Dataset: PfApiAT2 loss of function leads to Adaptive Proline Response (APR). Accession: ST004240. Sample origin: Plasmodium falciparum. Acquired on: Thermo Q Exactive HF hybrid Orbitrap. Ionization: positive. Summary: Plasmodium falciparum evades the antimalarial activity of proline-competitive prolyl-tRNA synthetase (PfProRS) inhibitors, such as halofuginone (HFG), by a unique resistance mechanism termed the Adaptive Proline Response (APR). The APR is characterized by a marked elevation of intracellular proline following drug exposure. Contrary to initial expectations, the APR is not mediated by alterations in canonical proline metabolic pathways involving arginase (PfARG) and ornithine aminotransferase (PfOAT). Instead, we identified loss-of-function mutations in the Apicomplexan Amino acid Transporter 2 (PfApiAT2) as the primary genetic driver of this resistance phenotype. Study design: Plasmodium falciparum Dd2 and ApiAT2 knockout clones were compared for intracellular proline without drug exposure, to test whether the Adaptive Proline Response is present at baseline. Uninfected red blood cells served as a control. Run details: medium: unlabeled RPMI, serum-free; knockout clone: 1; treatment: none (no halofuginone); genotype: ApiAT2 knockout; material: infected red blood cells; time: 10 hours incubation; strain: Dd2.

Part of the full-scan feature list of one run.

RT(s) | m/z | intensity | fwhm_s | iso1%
125 | 313.273 | 1.6e6 | 5 | -
125 | 207.159 | 1.0e6 | 4 | -
125 | 337.273 | 5.5e5 | 4 | -
125 | 160.023 | 3.3e5 | 10 | -
125 | 73.065 | 3.1e5 | 3 | -
125 | 761.586 | 3.0e5 | 5 | -
125 | 217.088 | 2.9e5 | 13 | -
125 | 170.117 | 4.7e5 | 3 | -
125 | 83.060 | 3.4e5 | 7 | -
126 | 284.331 | 1.3e6 | 8 | -
126 | 341.304 | 7.5e5 | 5 | -
126 | 577.518 | 7.1e5 | 5 | 49
126 | 340.292 | 6.3e5 | 16 | -
126 | 550.628 | 3.9e5 | 4 | -
126 | 314.276 | 3.5e5 | 4 | -
126 | 605.549 | 2.9e5 | 5 | -
126 | 658.539 | 2.8e5 | 4 | 48
126 | 147.076 | 2.8e5 | 11 | -
126 | 212.074 | 2.7e5 | 13 | -
127 | 339.288 | 2.7e6 | 16 | -
127 | 130.159 | 2.2e6 | 8 | 9
127 | 638.571 | 1.8e6 | 20 | 43
127 | 230.140 | 1.5e6 | 12 | -
127 | 612.555 | 1.5e6 | 21 | 42
127 | 74.096 | 1.4e6 | 3 | -
127 | 636.555 | 1.0e6 | 21 | 57
127 | 640.586 | 8.5e5 | 5 | 40
127 | 634.539 | 6.6e5 | 19 | 40
127 | 660.555 | 5.1e5 | 4 | 54
127 | 334.331 | 5.0e5 | 7 | 22
127 | 146.081 | 3.2e5 | 17 | -
127 | 285.334 | 3.1e5 | 7 | -
127 | 321.315 | 3.1e5 | 6 | -
127 | 610.539 | 6.4e5 | 20 | 39
127 | 186.213 | 3.9e5 | 3 | -
127 | 662.570 | 3.8e5 | 4 | 44
127 | 118.065 | 1.2e6 | 23 | -
128 | 124.087 | 3.5e6 | 3 | -
128 | 74.096 | 1.7e6 | 3 | -
128 | 760.583 | 6.0e5 | 4 | -
128 | 122.081 | 2.9e5 | 9 | -
128 | 166.097 | 2.8e5 | 6 | -
128 | 159.030 | 4.2e5 | 7 | -
128 | 334.326 | 4.2e5 | 6 | -
128 | 214.100 | 2.8e5 | 3 | -
129 | 203.220 | 4.8e5 | 7 | -
129 | 165.087 | 2.9e5 | 9 | -
130 | 188.228 | 5.6e5 | 9 | -
130 | 202.216 | 3.7e6 | 8 | -
130 | 80.948 | 4.6e5 | 13 | -
131 | 338.049 | 4.2e5 | 8 | -
131 | 340.046 | 3.7e5 | 6 | -
131 | 446.053 | 3.3e5 | 6 | -
131 | 124.087 | 3.7e6 | 2 | -
135 | 214.085 | 4.2e5 | 4 | -
135 | 74.096 | 3.2e6 | 38 | 5
135 | 102.128 | 6.2e5 | 5 | -
136 | 186.218 | 4.0e5 | 7 | -
136 | 102.128 | 5.5e5 | 11 | -
138 | 130.159 | 7.6e5 | 3 | -
138 | 383.399 | 2.8e5 | 12 | -
141 | 125.090 | 4.2e5 | 55 | -
141 | 676.678 | 2.8e5 | 10 | -
141 | 130.159 | 6.1e5 | 2 | -
141 | 158.027 | 3.2e6 | 2 | -
142 | 504.323 | 3.4e6 | 5 | 32
142 | 487.297 | 1.6e6 | 6 | 33
142 | 532.355 | 1.4e6 | 4 | 37
142 | 675.674 | 5.7e5 | 11 | -
143 | 118.065 | 5.5e5 | 2 | -
144 | 352.320 | 3.9e5 | 18 | -
145 | 256.227 | 2.0e6 | 4 | 15
145 | 315.133 | 9.3e5 | 5 | 20
145 | 244.081 | 2.7e5 | 6 | -
145 | 444.331 | 2.8e5 | 3 | 31
146 | 273.253 | 1.1e6 | 3 | 14
146 | 95.086 | 5.7e5 | 2 | -
146 | 254.211 | 5.7e5 | 3 | -
146 | 229.180 | 5.7e5 | 3 | 14
146 | 119.086 | 3.7e5 | 3 | -
146 | 115.076 | 3.5e5 | 9 | -
146 | 229.193 | 3.2e5 | 3 | -
146 | 272.222 | 2.8e5 | 11 | -
146 | 137.096 | 2.7e5 | 17 | -
146 | 175.148 | 3.3e6 | 3 | 13
146 | 250.177 | 2.2e6 | 3 | 11
146 | 109.101 | 8.6e5 | 3 | -
146 | 328.320 | 8.3e5 | 2 | 27
146 | 326.305 | 5.8e5 | 2 | 18
146 | 151.148 | 5.0e5 | 3 | 11
146 | 240.195 | 3.9e5 | 3 | 19
146 | 129.091 | 3.0e5 | 3 | -
146 | 266.151 | 3.0e5 | 3 | -
147 | 179.143 | 1.8e6 | 3 | -
147 | 354.336 | 7.1e5 | 3 | 18
147 | 236.162 | 5.4e5 | 3 | 10
147 | 133.101 | 3.6e5 | 3 | -
147 | 121.101 | 2.8e5 | 12 | -
147 | 81.070 | 2.7e5 | 3 | -
147 | 372.346 | 1.3e6 | 2 | 26
